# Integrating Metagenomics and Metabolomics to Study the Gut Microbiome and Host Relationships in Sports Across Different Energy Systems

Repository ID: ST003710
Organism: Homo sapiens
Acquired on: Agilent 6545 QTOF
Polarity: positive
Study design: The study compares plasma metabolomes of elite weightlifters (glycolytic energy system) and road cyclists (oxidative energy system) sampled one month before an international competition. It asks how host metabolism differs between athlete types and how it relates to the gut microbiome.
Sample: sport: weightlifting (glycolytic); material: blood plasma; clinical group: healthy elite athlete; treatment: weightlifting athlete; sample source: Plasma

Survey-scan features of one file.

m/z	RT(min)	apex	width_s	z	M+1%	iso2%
1015.707	9.44	8.0e3	7	-	-	-
1023.416	9.44	6.5e3	8	1	25	-
1015.646	9.44	6.2e3	8	1	23	-
1087.563	9.44	5.5e3	9	1	39	23
1015.590	9.44	5.3e3	6	-	-	-
1016.062	9.44	5.2e3	8	-	-	-
959.392	9.44	4.4e3	5	-	-	-
1079.623	9.44	4.3e3	8	1	53	44
1086.875	9.44	3.6e3	12	1	56	-
1023.652	9.44	3.6e3	9	1	43	-
959.548	9.44	3.3e3	7	1	26	-
959.452	9.44	3.3e3	12	-	-	-
966.392	9.44	3.2e3	8	3	104	-
1023.712	9.44	3.1e3	7	1	68	-
959.608	9.44	2.6e3	6	-	-	-
1087.765	9.44	2.6e3	7	2	100	-
1078.813	9.44	2.3e3	8	-	-	-
1026.414	9.44	2.2e3	8	-	-	-
1080.180	9.44	2.2e3	7	2	96	-
1082.492	9.44	2.2e3	9	-	-	-
966.890	9.44	2.1e3	7	-	-	-
1082.868	9.44	1.9e3	7	-	-	-
1082.683	9.44	1.8e3	10	-	-	-
1009.878	9.44	1.6e3	6	-	-	-
969.718	9.44	1.4e3	8	-	-	-
1082.307	9.44	1.4e3	7	2	134	-
179.094	9.44	1.4e3	6	-	-	-
1090.500	9.44	1.4e3	14	-	-	-
1086.742	9.44	1.4e3	12	-	-	-
80.940	9.44	1.1e3	12	-	-	-
1015.884	9.45	8.7e3	6	-	-	-
1015.766	9.45	8.0e3	7	-	-	-
1078.937	9.45	6.5e3	10	2	124	-
1079.560	9.45	6.2e3	7	-	-	-
1078.872	9.45	4.4e3	6	-	-	-
1087.687	9.45	4.0e3	9	1	62	-
1016.115	9.45	3.8e3	8	1	37	-
1071.304	9.45	3.7e3	10	-	-	-
959.281	9.45	3.2e3	7	-	-	-
1016.174	9.45	3.0e3	5	1	44	-
1023.062	9.45	3.0e3	10	-	-	-
1008.223	9.45	2.6e3	9	-	-	-
966.335	9.45	2.5e3	6	3	162	-
1090.687	9.45	2.2e3	8	-	-	-
1082.555	9.45	2.2e3	7	2	73	-
1008.063	9.45	2.1e3	6	-	-	-
1082.619	9.45	2.1e3	7	-	-	-
1008.116	9.45	2.1e3	10	-	-	-
1008.468	9.45	2.0e3	9	-	-	-
1072.942	9.45	2.0e3	9	-	-	-
1070.865	9.45	1.9e3	12	-	-	-
959.166	9.45	1.8e3	7	3	153	-
1079.801	9.45	1.7e3	12	3	106	-
1090.750	9.45	1.6e3	6	-	-	-
1078.059	9.45	1.6e3	6	-	-	-
1078.129	9.45	1.5e3	10	-	-	-
288.156	9.45	1.4e3	11	-	-	-
1026.475	9.45	1.4e3	7	-	-	-
1082.923	9.45	1.2e3	8	-	-	-
268.264	9.47	9.2e3	4	-	-	-
1015.823	9.47	8.8e3	9	-	-	-
1079.001	9.47	8.2e3	7	2	94	-
1015.532	9.47	4.6e3	8	-	-	-
1071.123	9.47	3.9e3	11	-	-	-
1072.808	9.47	3.4e3	8	-	-	-
1071.002	9.47	3.1e3	7	2	100	-
1071.052	9.47	3.0e3	10	2	73	-
1073.061	9.47	2.4e3	9	-	-	-
1079.747	9.47	2.3e3	9	1	105	-
1090.625	9.47	2.2e3	13	-	-	-
1070.930	9.47	2.2e3	9	2	182	-
959.666	9.47	2.1e3	10	-	-	-
1008.350	9.47	2.0e3	12	-	-	-
1080.808	9.47	1.9e3	6	-	-	-
1072.624	9.47	1.9e3	13	2	102	-
1016.287	9.47	1.9e3	5	-	-	-
1072.997	9.47	1.7e3	10	-	-	-
1080.874	9.47	1.6e3	11	-	-	-
1024.238	9.47	1.4e3	11	-	-	-
1090.445	9.47	1.4e3	9	-	-	-
1071.682	9.47	1.4e3	10	1	96	-
1082.739	9.47	1.2e3	11	-	-	-
1018.992	9.47	1.1e3	8	-	-	-
1016.001	9.49	5.5e3	10	-	-	-
1071.183	9.49	4.2e3	12	-	-	-
1071.371	9.49	4.1e3	10	-	-	-
1071.246	9.49	4.0e3	11	-	-	-
1072.929	9.49	3.3e3	9	-	-	-
1079.687	9.49	3.0e3	10	1	71	58
1072.868	9.49	2.9e3	7	-	-	-
1008.235	9.49	2.5e3	11	-	-	-
1071.064	9.49	2.5e3	15	2	89	-
1008.525	9.49	2.4e3	5	-	-	-
1018.932	9.49	1.8e3	8	-	-	-
1070.989	9.49	1.7e3	14	2	178	-
1016.305	9.49	1.7e3	12	2	65	-
1071.630	9.49	1.7e3	10	-	-	-
1017.236	9.49	1.5e3	9	-	-	-
1008.406	9.49	1.4e3	13	-	-	-
1072.555	9.49	1.4e3	7	3	130	-
1018.826	9.49	1.3e3	11	-	-	-
1008.289	9.50	2.4e3	8	-	-	-
1009.705	9.50	1.4e3	8	-	-	-
1009.999	9.50	1.2e3	9	-	-	-
201.055	9.52	2.1e3	4	-	-	-
1064.802	9.52	2.0e3	14	-	-	-
1072.745	9.52	1.9e3	11	-	-	-
235.134	9.54	2.8e3	6	-	-	-
277.253	9.54	1.4e3	11	-	-	-
214.253	9.55	2.6e3	8	-	-	-
1073.129	9.55	1.2e3	12	-	-	-
534.320	9.57	2.9e3	4	-	-	-
1023.187	9.57	1.9e3	9	-	-	-
158.154	9.57	1.2e3	36	-	-	-
99.958	9.57	1.2e3	11	-	-	-
316.286	9.59	1.8e3	5	-	-	-
447.311	9.59	1.1e3	4	-	-	-
1064.995	9.60	1.3e3	14	-	-	-
1023.422	9.62	2.1e3	11	-	-	-
1080.546	9.62	1.5e3	8	-	-	-
105.034	9.64	4.1e3	6	-	-	-
272.258	9.64	1.9e3	6	-	-	-
358.296	9.65	5.8e3	5	1	36	-
77.039	9.65	2.7e3	9	-	-	-
270.280	9.67	1.8e3	4	-	-	-
368.281	9.69	5.7e3	5	-	-	-
70.942	9.69	2.0e3	17	-	-	-
1078.880	9.69	1.4e3	12	-	-	-
1078.921	9.69	1.3e3	9	-	-	-
582.248	9.69	1.1e3	4	-	-	-
370.296	9.70	3.7e3	5	-	-	-
1087.129	9.70	2.0e3	20	-	-	-
76.943	9.70	1.2e3	13	-	-	-
209.154	9.72	1.2e3	16	-	-	-
1015.655	9.72	1.1e3	14	3	135	-
85.945	9.74	2.3e3	5	-	-	-
1087.505	9.74	1.8e3	12	1	27	-
1023.349	9.74	1.7e3	9	-	-	-
412.306	9.74	1.6e3	4	-	-	-
1023.540	9.74	1.3e3	7	-	-	-
228.269	9.75	2.7e3	6	-	-	-
414.322	9.75	1.4e3	9	1	39	-
299.306	9.77	1.6e3	3	-	-	-
1015.778	9.80	1.6e3	13	-	-	-
135.117	9.80	1.4e3	8	-	-	-
194.118	9.82	4.3e3	54	-	-	-
394.295	9.82	3.4e3	4	-	-	-
122.054	9.82	1.5e3	21	-	-	-
1023.530	9.82	1.4e3	8	-	-	-
585.270	9.83	2.5e3	4	-	-	-
67.998	9.83	1.3e3	16	-	-	-
1016.003	9.83	1.2e3	9	-	-	-
257.115	9.83	1.2e3	6	-	-	-
1015.530	9.87	1.1e3	17	-	-	-
329.317	9.88	5.7e3	4	-	-	-
313.221	9.90	1.7e3	3	-	-	-
371.328	9.93	6.6e3	4	-	-	-
268.264	9.93	5.8e3	7	-	-	-
80.940	9.93	1.3e3	28	-	-	-
184.073	9.95	7.8e3	4	-	-	-
846.443	9.95	7.4e3	3	-	-	-
104.062	9.95	6.6e3	5	-	-	-
129.055	9.95	6.5e3	5	-	-	-
133.065	9.95	6.2e3	4	-	-	-
117.070	9.95	5.1e3	4	-	-	-
103.054	9.95	4.8e3	5	-	-	-
111.044	9.95	4.2e3	5	-	-	-
263.128	9.95	3.4e3	5	-	-	-
460.270	9.95	2.6e3	4	-	-	-
394.296	9.95	2.4e3	6	-	-	-
115.054	9.95	1.5e3	8	-	-	-
147.065	9.97	6.2e3	5	-	-	-
105.070	9.97	5.6e3	5	-	-	-
295.118	9.97	5.0e3	5	-	-	-
77.039	9.97	4.3e3	6	-	-	-
91.055	9.97	4.1e3	3	-	-	-
446.254	9.97	3.2e3	5	-	-	-
490.291	9.97	1.4e3	4	-	-	-
118.098	9.97	1.2e3	7	-	-	-
149.060	9.98	4.5e3	7	1	15	-
159.117	9.98	1.9e3	5	-	-	-
207.138	9.98	1.5e3	3	-	-	-
140.068	9.98	1.4e3	8	-	-	-
69.070	9.98	1.1e3	8	-	-	-
177.128	10.00	9.3e3	5	1	11	-
135.044	10.00	5.4e3	36	-	-	-
273.110	10.00	2.5e3	6	-	-	-
195.065	10.00	1.4e3	5	-	-	-
1015.645	10.00	1.3e3	19	-	-	-
68.983	10.00	1.2e3	15	-	-	-
1079.189	10.02	1.8e3	17	-	-	-
109.101	10.02	1.7e3	17	-	-	-
117.935	10.03	1.6e3	12	-	-	-
167.071	10.05	3.0e3	4	-	-	-
121.029	10.05	2.6e3	8	-	-	-
243.138	10.05	2.0e3	4	-	-	-
235.205	10.05	1.4e3	16	-	-	-
782.622	10.05	1.2e3	10	-	-	-
106.086	10.07	7.0e3	5	-	-	-
310.236	10.07	3.8e3	6	-	-	-
